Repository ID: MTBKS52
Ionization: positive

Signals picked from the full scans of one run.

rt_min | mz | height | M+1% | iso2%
2.89 | 347.190 | 1.4e1 | - | -
2.90 | 141.958 | 3.9e1 | - | -
2.90 | 186.957 | 2.9e1 | - | -
2.92 | 363.165 | 4.9e1 | 27 | -
2.92 | 231.172 | 4.7e1 | - | -
2.93 | 247.130 | 2.9e1 | - | -
2.93 | 342.212 | 4.1e1 | - | -
2.93 | 335.112 | 3.3e1 | - | -
2.93 | 350.066 | 2.9e1 | - | -
2.94 | 135.101 | 2.5e1 | - | -
2.95 | 302.203 | 1.3e1 | - | -
2.96 | 213.159 | 1.3e1 | - | -
2.98 | 189.056 | 1.3e1 | - | -
3.01 | 141.959 | 3.5e1 | - | -
3.02 | 145.933 | 1.6e1 | - | -
3.03 | 261.131 | 3.1e1 | - | -
3.03 | 111.021 | 2.6e1 | - | -
3.05 | 700.149 | 2.6e1 | - | -
3.08 | 450.157 | 1.8e1 | - | -
3.08 | 114.971 | 1.4e1 | - | -
3.09 | 334.138 | 1.7e1 | 35 | -
3.09 | 318.168 | 1.2e1 | - | -
3.11 | 757.183 | 5.0e1 | 53 | -
3.12 | 379.124 | 1.6e1 | - | -
3.13 | 157.083 | 2.4e1 | - | -
3.13 | 111.018 | 2.1e1 | - | -
3.14 | 128.953 | 5.0e1 | - | -
3.14 | 886.219 | 2.2e1 | - | -
3.15 | 701.156 | 1.8e1 | - | -
3.15 | 145.936 | 1.4e1 | - | -
3.18 | 229.158 | 5.2e1 | - | -
3.18 | 186.955 | 2.4e1 | - | -
3.19 | 192.066 | 2.4e1 | - | -
3.20 | 237.088 | 2.4e1 | - | -
3.20 | 261.143 | 2.0e1 | - | -
3.20 | 130.062 | 1.3e1 | - | -
3.20 | 114.971 | 1.2e1 | - | -
3.20 | 209.093 | 2.9e1 | - | -
3.22 | 207.069 | 2.1e1 | - | -
3.23 | 483.045 | 3.2e1 | - | -
3.24 | 113.964 | 5.8e1 | - | -
3.25 | 237.124 | 4.9e1 | - | -
3.27 | 360.213 | 2.4e1 | - | -
3.30 | 420.139 | 3.4e1 | - | -
3.30 | 494.163 | 1.6e1 | - | -
3.31 | 277.126 | 3.1e1 | - | -
3.33 | 169.054 | 1.5e1 | - | -
3.34 | 757.215 | 4.5e1 | - | -
3.34 | 262.145 | 1.6e1 | - | -
3.36 | 141.961 | 3.7e1 | - | -
3.36 | 731.162 | 1.9e1 | - | -
3.37 | 459.183 | 2.1e1 | - | -
3.37 | 730.174 | 3.8e1 | - | -
3.37 | 112.015 | 1.2e1 | - | -
3.38 | 524.732 | 1.4e1 | - | -
3.39 | 115.966 | 1.2e1 | - | -
3.40 | 599.162 | 4.2e1 | - | -
3.41 | 551.918 | 4.5e1 | 59 | -
3.42 | 111.019 | 2.7e1 | - | -
3.42 | 147.046 | 1.9e1 | - | -
3.42 | 114.972 | 1.8e1 | - | -
3.42 | 145.931 | 1.6e1 | - | -
3.46 | 693.081 | 2.3e1 | - | -
3.48 | 141.958 | 2.3e1 | - | -
3.49 | 279.140 | 3.5e1 | - | -
3.49 | 614.343 | 1.3e1 | - | -
3.50 | 145.935 | 1.2e1 | - | -
3.51 | 128.951 | 3.7e1 | - | -
3.51 | 111.019 | 2.8e1 | - | -
3.51 | 583.167 | 1.5e1 | - | -
3.53 | 141.962 | 3.2e1 | - | -
3.55 | 127.074 | 3.0e1 | - | -
3.55 | 457.109 | 2.6e1 | - | -
3.56 | 743.196 | 4.8e1 | - | -
3.56 | 117.091 | 3.5e1 | - | -
3.57 | 377.174 | 3.1e1 | - | -
3.58 | 111.983 | 1.3e1 | - | -
3.59 | 694.085 | 3.0e1 | - | -
3.60 | 1183.263 | 5.3e1 | - | -
3.60 | 635.082 | 4.8e1 | - | -
3.60 | 327.203 | 1.9e1 | - | -
3.60 | 582.370 | 1.7e1 | - | -
3.61 | 634.059 | 5.2e1 | - | -
3.61 | 607.596 | 4.8e1 | - | -
3.61 | 619.107 | 2.5e1 | - | -
3.61 | 1217.218 | 2.0e1 | - | -
3.62 | 318.034 | 1.8e1 | - | -
3.63 | 130.159 | 1.7e1 | - | -
3.64 | 239.131 | 1.7e1 | - | -
3.65 | 391.100 | 2.4e1 | - | -
3.66 | 727.203 | 3.0e1 | - | -
3.66 | 444.209 | 1.8e1 | - | -
3.68 | 467.113 | 5.1e1 | - | -
3.68 | 115.964 | 1.4e1 | - | -
3.69 | 452.170 | 4.3e1 | - | -
3.70 | 186.958 | 3.0e1 | - | -
3.70 | 774.206 | 2.2e1 | - | -
3.72 | 743.207 | 6.0e1 | - | -
3.72 | 141.958 | 2.9e1 | - | -
3.73 | 438.203 | 1.7e1 | - | -
3.74 | 130.968 | 4.9e1 | - | -
3.75 | 111.020 | 2.9e1 | - | -
3.75 | 145.932 | 1.3e1 | - | -
3.80 | 924.635 | 2.9e1 | - | -
3.80 | 1193.274 | 2.6e1 | - | -
3.80 | 406.170 | 1.9e1 | - | -
3.80 | 1246.194 | 1.8e1 | - | -
3.80 | 1774.433 | 1.7e1 | - | -
3.80 | 725.069 | 1.2e1 | - | -
3.81 | 423.176 | 5.5e1 | - | -
3.81 | 1795.366 | 4.6e1 | 78 | -
3.81 | 619.103 | 4.3e1 | - | -
3.81 | 1744.436 | 3.2e1 | - | -
3.81 | 724.056 | 3.1e1 | - | -
3.81 | 1797.422 | 2.0e1 | - | -
3.81 | 1219.214 | 1.9e1 | - | -
3.81 | 676.082 | 1.7e1 | - | -
3.81 | 680.074 | 5.3e1 | - | -
3.81 | 681.073 | 5.3e1 | 38 | -
3.81 | 318.196 | 2.4e1 | - | -
3.81 | 607.102 | 1.7e1 | - | -
3.82 | 338.547 | 3.7e1 | - | -
3.82 | 924.119 | 1.6e1 | - | -
3.84 | 343.133 | 1.7e1 | - | -
3.85 | 141.962 | 2.9e1 | - | -
3.85 | 339.048 | 1.2e1 | - | -
3.86 | 409.177 | 5.2e1 | - | -
3.86 | 600.606 | 1.8e1 | 106 | -
3.86 | 1185.263 | 1.6e1 | - | -
3.88 | 1199.225 | 4.2e1 | - | -
3.88 | 619.088 | 4.1e1 | - | -
3.88 | 1200.214 | 2.4e1 | 58 | -
3.88 | 377.150 | 2.3e1 | - | -
3.88 | 1763.373 | 1.4e1 | - | -
3.88 | 310.042 | 1.2e1 | - | -
3.89 | 529.133 | 1.3e1 | - | -
3.90 | 592.112 | 2.8e1 | - | -
3.92 | 463.180 | 5.0e1 | - | -
3.92 | 385.132 | 4.1e1 | - | -
3.92 | 667.091 | 6.0e1 | - | -
3.93 | 627.150 | 5.7e1 | - | -
3.93 | 663.075 | 3.1e1 | - | -
3.93 | 448.091 | 2.1e1 | - | -
3.93 | 650.106 | 1.8e1 | - | -
3.93 | 112.018 | 1.2e1 | - | -
3.94 | 669.071 | 1.6e1 | - | -
3.94 | 969.644 | 1.5e1 | - | -
3.97 | 640.270 | 3.7e1 | 59 | -
3.97 | 177.054 | 1.6e1 | - | -
3.99 | 130.967 | 4.8e1 | - | -
3.99 | 186.957 | 2.8e1 | - | -
4.00 | 353.056 | 1.6e1 | - | -
4.01 | 128.951 | 5.0e1 | - | -
4.01 | 110.020 | 1.4e1 | - | -
4.02 | 632.297 | 2.0e1 | - | -
4.02 | 111.984 | 1.5e1 | - | -
4.02 | 112.962 | 1.5e1 | - | -
4.03 | 209.154 | 4.2e1 | - | -
4.03 | 653.800 | 2.8e1 | - | -
4.03 | 435.974 | 1.6e1 | - | -
4.03 | 127.076 | 1.8e1 | - | -
4.03 | 661.306 | 1.6e1 | - | -
4.04 | 272.115 | 3.9e1 | - | -
4.05 | 592.108 | 5.7e1 | 57 | -
4.05 | 597.149 | 1.5e1 | - | -
4.06 | 665.080 | 4.5e1 | - | -
4.06 | 445.115 | 3.3e1 | - | -
4.06 | 708.068 | 1.8e1 | - | -
4.06 | 331.064 | 1.3e1 | - | -
4.07 | 568.960 | 4.9e1 | - | -
4.07 | 959.140 | 3.6e1 | - | -
4.07 | 595.159 | 3.5e1 | - | -
4.08 | 436.013 | 4.4e1 | - | -
4.09 | 734.042 | 1.3e1 | - | -
4.10 | 293.065 | 5.6e1 | - | -
4.10 | 433.106 | 1.5e1 | - | -
4.11 | 322.177 | 4.2e1 | - | -
4.12 | 151.039 | 3.2e1 | - | -
4.12 | 840.081 | 2.9e1 | - | -
4.13 | 431.096 | 5.8e1 | - | -
4.13 | 159.105 | 2.5e1 | - | -
4.14 | 773.177 | 2.9e1 | - | -
4.14 | 691.311 | 1.7e1 | - | -
4.14 | 169.978 | 1.3e1 | - | -
4.15 | 461.256 | 1.7e1 | - | -
4.16 | 1129.305 | 4.7e1 | 61 | -
4.16 | 591.605 | 2.3e1 | - | -
4.17 | 664.071 | 4.9e1 | - | -
4.17 | 592.607 | 2.4e1 | - | -
4.18 | 551.136 | 2.0e1 | - | -
4.19 | 128.953 | 4.1e1 | - | -
4.19 | 700.365 | 1.2e1 | - | -
4.20 | 181.051 | 4.7e1 | - | -
4.20 | 375.127 | 3.8e1 | - | -
4.20 | 484.224 | 2.5e1 | - | -
4.21 | 186.961 | 2.7e1 | - | -
4.21 | 607.114 | 1.2e1 | - | -
4.22 | 757.216 | 4.1e1 | - | -
4.22 | 634.229 | 3.0e1 | - | -
4.24 | 593.134 | 2.4e1 | - | -
4.25 | 111.982 | 1.5e1 | - | -
4.25 | 112.016 | 1.5e1 | - | -
4.27 | 757.204 | 1.7e1 | - | -
4.28 | 633.121 | 4.4e1 | - | -
4.28 | 614.137 | 1.7e1 | - | -
4.28 | 563.212 | 1.3e1 | - | -
4.29 | 651.092 | 5.1e1 | - | -
4.29 | 594.142 | 3.5e1 | - | -
4.29 | 141.960 | 2.8e1 | - | -
4.29 | 946.146 | 1.8e1 | - | -
4.29 | 648.582 | 1.8e1 | - | -
4.29 | 567.045 | 1.2e1 | - | -
4.30 | 529.040 | 3.7e1 | - | -
4.30 | 1783.495 | 2.5e1 | - | -
4.30 | 537.230 | 1.7e1 | - | -
4.30 | 536.231 | 2.9e1 | - | -
4.32 | 566.171 | 3.5e1 | - | -
4.32 | 577.153 | 3.1e1 | - | -
4.33 | 611.163 | 5.0e1 | 33 | -
4.33 | 128.950 | 4.3e1 | - | -
4.33 | 338.087 | 4.3e1 | - | -
4.33 | 787.224 | 2.4e1 | - | -
4.34 | 112.016 | 1.5e1 | - | -
4.35 | 339.078 | 3.8e1 | - | -
4.36 | 737.142 | 4.7e1 | - | -
4.36 | 141.964 | 3.8e1 | - | -
4.38 | 812.108 | 2.1e1 | - | -
4.38 | 452.220 | 1.4e1 | - | -
4.38 | 613.163 | 1.2e1 | - | -
4.39 | 105.033 | 4.7e1 | - | -
4.39 | 406.053 | 2.8e1 | - | -
4.40 | 664.083 | 4.2e1 | - | -
4.41 | 755.181 | 3.2e1 | - | -
4.41 | 1543.403 | 2.3e1 | - | -
4.41 | 624.163 | 4.8e1 | - | -
4.41 | 340.046 | 2.5e1 | - | -
4.41 | 657.168 | 2.3e1 | - | -
4.41 | 1467.301 | 1.2e1 | - | -
4.42 | 681.108 | 5.3e1 | - | -
4.42 | 1272.328 | 4.7e1 | - | -
4.42 | 786.202 | 3.7e1 | - | -
4.42 | 840.121 | 3.7e1 | - | -
4.42 | 785.200 | 3.3e1 | - | -
4.42 | 768.077 | 1.7e1 | - | -
4.43 | 819.196 | 5.5e1 | - | -
4.43 | 801.189 | 5.1e1 | - | -
4.43 | 663.125 | 3.8e1 | - | -
4.43 | 302.206 | 1.2e1 | - | -
4.44 | 628.963 | 4.9e1 | - | -
4.44 | 219.101 | 3.3e1 | - | -
4.45 | 111.021 | 3.6e1 | - | -
4.45 | 518.222 | 1.5e1 | - | -
4.45 | 578.166 | 1.3e1 | - | -
4.46 | 155.031 | 1.7e1 | - | -
4.46 | 528.275 | 1.5e1 | - | -
4.46 | 804.103 | 2.3e1 | - | -
4.46 | 114.968 | 1.2e1 | - | -
4.47 | 804.421 | 1.7e1 | - | -
4.48 | 130.967 | 5.3e1 | - | -
4.48 | 339.075 | 2.0e1 | - | -
4.49 | 736.737 | 2.7e1 | - | -
4.49 | 111.986 | 1.5e1 | - | -
4.50 | 594.148 | 1.4e1 | - | -
4.51 | 771.204 | 4.5e1 | 38 | -
4.52 | 514.906 | 2.1e1 | - | -
4.53 | 565.154 | 5.5e1 | - | -
4.53 | 682.140 | 4.6e1 | - | -
4.54 | 112.018 | 1.3e1 | - | -
4.55 | 186.958 | 3.2e1 | - | -
4.57 | 147.048 | 2.0e1 | - | -
4.57 | 115.968 | 1.5e1 | - | -
4.57 | 111.981 | 1.9e1 | - | -
4.58 | 757.203 | 5.7e1 | - | -
4.58 | 578.163 | 1.3e1 | - | -
4.59 | 302.204 | 3.5e1 | - | -
4.60 | 788.215 | 3.3e1 | - | -
4.62 | 581.147 | 4.7e1 | - | -
4.63 | 141.960 | 3.3e1 | - | -
4.63 | 363.147 | 2.0e1 | - | -
4.63 | 767.159 | 3.8e1 | - | -
4.63 | 437.990 | 2.9e1 | - | -
4.63 | 154.990 | 1.4e1 | - | -
4.64 | 370.246 | 4.1e1 | - | -
4.66 | 137.061 | 5.6e1 | - | -
4.66 | 285.125 | 1.4e1 | - | -
4.68 | 540.241 | 3.5e1 | - | -
4.68 | 546.203 | 2.0e1 | - | -
4.68 | 610.185 | 1.8e1 | - | -
4.68 | 578.153 | 1.6e1 | - | -
4.68 | 115.968 | 1.2e1 | - | -
4.69 | 331.007 | 1.2e1 | - | -
4.70 | 608.395 | 1.6e1 | - | -
4.72 | 186.958 | 3.4e1 | - | -
4.72 | 316.044 | 2.5e1 | - | -
4.73 | 573.201 | 1.5e1 | - | -
4.74 | 736.387 | 1.8e1 | - | -
4.74 | 831.235 | 4.2e1 | - | -
4.74 | 596.157 | 2.2e1 | - | -
4.75 | 344.254 | 2.3e1 | - | -
4.76 | 169.978 | 1.2e1 | - | -
4.78 | 565.161 | 1.3e1 | - | -
4.79 | 128.952 | 5.1e1 | - | -
4.79 | 159.965 | 1.8e1 | - | -
4.79 | 355.117 | 1.3e1 | - | -
4.79 | 115.963 | 1.4e1 | - | -
4.80 | 596.169 | 2.4e1 | - | -
4.82 | 657.372 | 1.3e1 | - | -
4.83 | 113.963 | 4.3e1 | - | -
4.83 | 758.017 | 2.5e1 | - | -
4.83 | 110.018 | 1.3e1 | - | -
4.84 | 165.057 | 2.8e1 | - | -
4.84 | 758.693 | 1.9e1 | - | -
4.85 | 800.214 | 5.8e1 | - | -
4.85 | 833.209 | 3.2e1 | - | -
4.85 | 854.142 | 5.0e1 | - | -
4.85 | 745.231 | 2.6e1 | - | -
4.85 | 807.766 | 1.6e1 | - | -
4.86 | 171.993 | 1.2e1 | - | -
4.87 | 1541.404 | 3.7e1 | - | -
4.87 | 1564.348 | 3.3e1 | - | -
4.87 | 809.164 | 3.3e1 | - | -
4.87 | 565.152 | 2.1e1 | - | -
4.87 | 1543.448 | 2.0e1 | - | -
4.87 | 1566.357 | 2.0e1 | - | -
4.87 | 829.123 | 1.8e1 | - | -
4.87 | 414.062 | 1.8e1 | - | -
4.88 | 1594.331 | 4.5e1 | 127 | 84
4.88 | 797.674 | 2.7e1 | - | -
4.88 | 211.132 | 2.5e1 | - | -
4.88 | 914.106 | 2.0e1 | - | -
4.89 | 413.062 | 3.3e1 | - | -
4.89 | 785.193 | 2.9e1 | - | -
4.90 | 677.175 | 4.4e1 | - | -
4.91 | 625.180 | 5.0e1 | - | -
4.91 | 709.111 | 2.1e1 | - | -
4.92 | 385.128 | 5.8e1 | 30 | -
4.92 | 301.072 | 4.4e1 | - | -
4.93 | 851.262 | 2.4e1 | - | -
4.94 | 141.962 | 3.4e1 | - | -
4.96 | 567.166 | 6.0e1 | - | -
4.96 | 579.162 | 3.9e1 | - | -
4.96 | 111.982 | 2.3e1 | - | -
4.96 | 581.156 | 2.1e1 | - | -
4.98 | 401.155 | 2.5e1 | - | -
4.99 | 348.075 | 1.6e1 | - | -
4.99 | 991.282 | 1.4e1 | - | -
5.01 | 596.162 | 3.2e1 | - | -
5.01 | 110.020 | 1.3e1 | - | -
5.02 | 438.103 | 4.4e1 | - | -
5.02 | 141.960 | 3.6e1 | - | -
5.03 | 624.274 | 1.9e1 | - | -
5.03 | 649.257 | 1.5e1 | - | -
5.04 | 701.178 | 2.8e1 | - | -
5.04 | 638.178 | 2.3e1 | - | -
5.05 | 331.078 | 2.9e1 | - | -
5.07 | 569.177 | 1.4e1 | - | -
5.07 | 115.964 | 1.4e1 | - | -
5.09 | 531.112 | 3.0e1 | - | -
5.10 | 579.168 | 5.5e1 | - | -
5.11 | 599.141 | 2.1e1 | - | -
5.12 | 186.958 | 3.1e1 | - | -
5.12 | 351.071 | 2.4e1 | - | -
5.12 | 177.055 | 2.2e1 | - | -
5.13 | 594.269 | 2.6e1 | - | -
5.13 | 596.162 | 2.1e1 | - | -
5.14 | 787.202 | 4.6e1 | - | -
5.14 | 110.018 | 1.4e1 | - | -
5.15 | 128.952 | 5.0e1 | - | -
5.15 | 393.208 | 3.4e1 | - | -
5.15 | 788.191 | 2.1e1 | - | -
5.17 | 115.967 | 1.5e1 | - | -
5.18 | 639.192 | 5.1e1 | - | -
5.18 | 111.984 | 2.1e1 | - | -
5.18 | 336.182 | 3.2e1 | - | -
5.18 | 640.204 | 2.1e1 | - | -
5.20 | 186.959 | 3.0e1 | - | -
5.20 | 112.017 | 1.8e1 | - | -
5.20 | 139.990 | 1.6e1 | - | -
5.21 | 503.193 | 5.1e1 | - | -
5.21 | 433.112 | 3.7e1 | - | -
5.22 | 357.134 | 2.9e1 | - | -
5.23 | 393.192 | 4.3e1 | - | -
5.23 | 209.155 | 4.1e1 | - | -
5.23 | 550.243 | 1.5e1 | - | -
5.23 | 123.044 | 2.5e1 | - | -
5.23 | 111.984 | 1.6e1 | - | -
5.23 | 448.030 | 1.3e1 | - | -
5.24 | 801.244 | 2.6e1 | - | -
5.24 | 817.225 | 1.4e1 | - | -
5.24 | 383.152 | 1.2e1 | - | -
5.25 | 105.032 | 2.5e1 | - | -
5.25 | 154.988 | 1.3e1 | - | -
5.26 | 891.189 | 3.9e1 | - | -
5.28 | 171.992 | 1.3e1 | - | -
5.29 | 515.114 | 3.1e1 | - | -
5.29 | 757.207 | 2.8e1 | - | -
5.29 | 1009.241 | 2.5e1 | - | -
5.29 | 1038.661 | 1.6e1 | - | -
5.30 | 1530.296 | 4.8e1 | 124 | -
5.30 | 1499.378 | 2.8e1 | - | -
